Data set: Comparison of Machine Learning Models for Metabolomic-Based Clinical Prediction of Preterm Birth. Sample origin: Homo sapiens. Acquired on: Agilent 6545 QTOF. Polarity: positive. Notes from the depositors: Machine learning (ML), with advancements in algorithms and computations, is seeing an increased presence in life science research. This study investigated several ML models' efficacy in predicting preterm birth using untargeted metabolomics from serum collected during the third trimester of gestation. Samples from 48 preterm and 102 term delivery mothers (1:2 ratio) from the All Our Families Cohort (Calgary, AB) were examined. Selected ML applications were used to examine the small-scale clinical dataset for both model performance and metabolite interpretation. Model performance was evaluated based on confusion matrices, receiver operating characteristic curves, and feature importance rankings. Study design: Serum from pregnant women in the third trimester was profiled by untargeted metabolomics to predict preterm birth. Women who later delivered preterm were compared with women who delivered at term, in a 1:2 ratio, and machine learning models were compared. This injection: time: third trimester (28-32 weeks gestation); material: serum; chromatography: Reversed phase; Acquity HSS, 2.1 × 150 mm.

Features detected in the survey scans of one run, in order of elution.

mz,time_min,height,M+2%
271.151,6.05,2.1e3,-
203.104,6.06,3.0e3,-
181.122,6.07,6.3e2,-
257.136,6.07,6.2e2,-
128.564,6.08,5.5e2,-
309.130,6.09,2.4e3,-
313.161,6.09,6.3e2,-
261.107,6.09,1.2e3,-
177.148,6.09,1.2e3,-
163.568,6.10,2.0e3,-
247.153,6.10,1.7e3,-
285.101,6.10,9.2e2,-
143.054,6.10,7.7e2,-
368.209,6.10,6.5e2,-
317.192,6.10,5.5e2,-
235.094,6.10,5.0e2,-
236.127,6.11,1.0e3,-
142.122,6.11,6.4e2,-
291.117,6.11,2.2e3,-
271.147,6.11,1.2e3,-
253.104,6.11,7.5e2,-
222.045,6.11,5.5e2,-
244.026,6.11,5.3e2,-
251.125,6.12,2.9e3,-
319.114,6.12,5.6e2,-
239.162,6.13,1.9e3,-
283.151,6.13,3.7e3,-
255.120,6.14,1.2e3,-
271.150,6.15,2.1e3,-
178.086,6.15,8.6e2,-
508.316,6.15,8.4e2,-
253.140,6.15,2.8e3,-
390.221,6.15,5.9e2,-
277.104,6.15,5.3e2,-
225.110,6.16,1.2e3,-
296.148,6.16,5.6e2,-
202.099,6.16,1.3e3,-
204.099,6.17,4.0e3,-
182.118,6.17,6.4e2,-
224.081,6.17,6.3e2,-
285.096,6.18,1.2e3,-
211.093,6.20,1.2e3,-
125.095,6.20,1.1e3,-
134.546,6.20,5.6e2,-
551.339,6.21,3.8e3,-
303.119,6.21,2.3e3,-
209.114,6.22,1.5e3,-
265.141,6.22,1.5e3,-
477.265,6.22,5.2e2,-
277.141,6.22,2.0e3,-
211.133,6.23,6.5e2,-
209.078,6.24,8.9e2,-
357.187,6.25,2.7e3,-
236.128,6.25,1.6e3,-
238.108,6.25,9.3e2,-
241.141,6.26,1.6e3,-
239.162,6.26,2.9e3,-
358.191,6.26,5.1e2,-
595.365,6.27,3.0e3,-
305.135,6.27,7.8e2,-
341.192,6.27,6.1e2,-
237.109,6.28,3.4e3,-
180.048,6.28,1.1e3,-
183.149,6.28,1.4e3,-
231.099,6.28,1.2e3,-
100.076,6.28,6.7e2,-
197.078,6.29,2.1e3,-
225.147,6.29,9.5e2,-
264.157,6.31,1.2e3,-
275.125,6.31,5.2e2,-
289.102,6.32,1.0e3,-
640.394,6.32,6.1e2,-
249.109,6.32,1.7e3,-
227.127,6.32,1.2e3,-
105.033,6.32,5.5e2,-
255.120,6.33,2.2e3,-
223.093,6.33,1.6e3,-
326.982,6.33,5.1e2,-
302.032,6.33,8.1e2,-
304.028,6.33,6.1e2,-
261.110,6.34,1.8e3,-
242.175,6.34,8.6e2,-
323.145,6.34,8.3e2,-
639.391,6.34,2.1e3,-
363.216,6.35,8.7e2,-
235.130,6.36,3.2e3,-
353.203,6.37,8.9e2,-
683.417,6.38,1.1e3,-
235.094,6.39,2.3e3,-
209.114,6.39,1.6e3,-
299.145,6.39,1.2e3,-
252.156,6.39,1.1e3,-
279.156,6.40,2.3e3,-
222.146,6.41,1.8e3,-
197.115,6.41,7.6e2,-
242.114,6.41,5.6e2,-
157.077,6.42,1.0e3,-
337.161,6.43,2.9e3,-
375.216,6.43,1.0e3,-
265.104,6.43,8.5e2,-
